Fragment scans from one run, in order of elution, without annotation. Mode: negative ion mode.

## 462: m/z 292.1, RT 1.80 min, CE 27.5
101.0 (51), 130.0 (120), 161.0 (65), 172.1 (52), 202.0 (999), 214.1 (29), 232.1 (89), 244.1 (373), 274.1 (69)

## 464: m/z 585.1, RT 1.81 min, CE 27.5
202.0 (173), 244.2 (67), 292.1 (999)

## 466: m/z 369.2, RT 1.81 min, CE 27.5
169.0 (74), 181.2 (95), 199.1 (373), 202.1 (323), 211.0 (58), 217.2 (27), 243.1 (291), 249.0 (108), 261.0 (227), 271.1 (97), 279.0 (83), 289.1 (23), 296.2 (43), 309.2 (32), 325.0 (36), 341.1 (63), 352.0 (999)

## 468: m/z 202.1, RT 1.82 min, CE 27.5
130.0 (999)

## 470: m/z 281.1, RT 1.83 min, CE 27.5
134.9 (999), 136.1 (52), 191.0 (66), 201.0 (43), 249.1 (56), 263.2 (43)

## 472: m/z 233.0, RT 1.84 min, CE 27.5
81.0 (40), 97.0 (34), 153.0 (999), 154.0 (45)

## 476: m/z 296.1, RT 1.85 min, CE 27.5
133.0 (76), 150.0 (999), 151.0 (65), 164.0 (70), 191.0 (40), 206.0 (105), 264.1 (56), 278.0 (46)

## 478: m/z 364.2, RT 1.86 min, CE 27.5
217.1 (26), 277.1 (999), 278.1 (92)

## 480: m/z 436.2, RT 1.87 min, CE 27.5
274.2 (159), 302.2 (46), 316.0 (50), 346.2 (999), 347.2 (114), 376.1 (133), 377.3 (20), 392.2 (36), 400.1 (39), 417.2 (23), 418.1 (105), 419.3 (21)

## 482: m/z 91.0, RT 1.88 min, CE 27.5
58.9 (58), 70.9 (89), 89.0 (33), 91.0 (999)

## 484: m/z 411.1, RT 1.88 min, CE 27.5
128.0 (999), 133.9 (770), 281.0 (27), 282.0 (185), 367.0 (21), 393.1 (24)

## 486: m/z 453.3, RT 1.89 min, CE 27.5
187.0 (38), 213.1 (51), 221.1 (115), 231.0 (999), 232.1 (62), 337.2 (145), 338.2 (21), 343.2 (61), 434.1 (37), 435.1 (120), 436.2 (40)

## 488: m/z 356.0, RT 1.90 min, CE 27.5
194.1 (999), 312.1 (60)

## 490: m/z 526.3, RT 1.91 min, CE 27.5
308.1 (86), 379.4 (70), 439.1 (999), 440.4 (187)

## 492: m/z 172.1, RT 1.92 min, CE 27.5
154.0 (999), 172.0 (329)

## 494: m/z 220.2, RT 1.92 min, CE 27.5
128.0 (330), 129.1 (37), 148.1 (58), 172.0 (999), 173.1 (80), 174.2 (36), 175.0 (183), 176.0 (195), 177.0 (24)

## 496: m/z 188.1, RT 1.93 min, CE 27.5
74.0 (21), 100.1 (68), 116.0 (231), 126.0 (52), 144.0 (999), 170.1 (45), 188.0 (150)

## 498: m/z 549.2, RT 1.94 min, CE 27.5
190.0 (312), 192.1 (124), 196.1 (219), 238.1 (56), 284.2 (36), 309.4 (61), 310.1 (190), 327.2 (20), 343.2 (125), 352.0 (549), 353.1 (79), 354.1 (487), 358.1 (805), 375.0 (23), 387.0 (999), 388.1 (53), 429.2 (22), 446.3 (23), 490.1 (41), 531.2 (29)

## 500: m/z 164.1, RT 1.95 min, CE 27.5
147.1 (999), 164.0 (357)

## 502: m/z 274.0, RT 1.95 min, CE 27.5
192.1 (87), 194.0 (999), 195.1 (106)

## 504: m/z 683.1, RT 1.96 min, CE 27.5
353.1 (200), 518.1 (999)

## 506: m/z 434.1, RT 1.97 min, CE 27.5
192.1 (287), 193.1 (37), 241.0 (999), 242.1 (60), 354.1 (636), 355.1 (103)

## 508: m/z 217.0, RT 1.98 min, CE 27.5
79.9 (63), 80.8 (166), 96.8 (25), 137.0 (999), 138.0 (74), 216.9 (84)

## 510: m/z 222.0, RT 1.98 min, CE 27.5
178.0 (999), 204.1 (44)

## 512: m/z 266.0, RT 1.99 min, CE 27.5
134.0 (999), 222.1 (22)

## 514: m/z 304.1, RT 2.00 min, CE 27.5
222.0 (225), 224.0 (999), 225.1 (103)

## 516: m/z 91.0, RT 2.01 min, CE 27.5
58.9 (66), 70.9 (98), 88.9 (45), 91.0 (999)

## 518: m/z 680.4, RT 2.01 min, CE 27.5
194.0 (79), 221.0 (173), 222.1 (20), 245.0 (39), 280.6 (23), 287.1 (26), 305.2 (46), 323.3 (35), 341.1 (48), 346.3 (29), 347.0 (20), 383.1 (371), 407.2 (144), 408.2 (30), 455.9 (28), 477.2 (67), 485.1 (999), 486.1 (149), 500.2 (43), 553.2 (23), 582.3 (26), 585.6 (34), 634.6 (56), 635.2 (62), 636.3 (47), 661.0 (34), 662.0 (52), 663.2 (45), 663.9 (40), 670.7 (35), 672.3 (175)

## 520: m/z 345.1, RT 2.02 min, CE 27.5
263.1 (168), 265.1 (999), 266.1 (128)

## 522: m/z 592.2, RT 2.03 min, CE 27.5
176.1 (39), 192.0 (41), 193.0 (135), 237.0 (799), 239.1 (92), 354.1 (149), 401.2 (45), 533.2 (999), 557.3 (22), 573.2 (546), 574.2 (134), 575.4 (29)

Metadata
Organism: Rattus norvegicus
Mass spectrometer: Thermo Q Exactive Orbitrap
Study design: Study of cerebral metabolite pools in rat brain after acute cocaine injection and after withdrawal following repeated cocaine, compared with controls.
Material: brain tissue
Method: negative mode, reversed phase C18-PFP
Sample: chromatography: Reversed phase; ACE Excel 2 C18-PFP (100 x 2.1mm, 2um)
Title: Cocaine administration and withdrawal
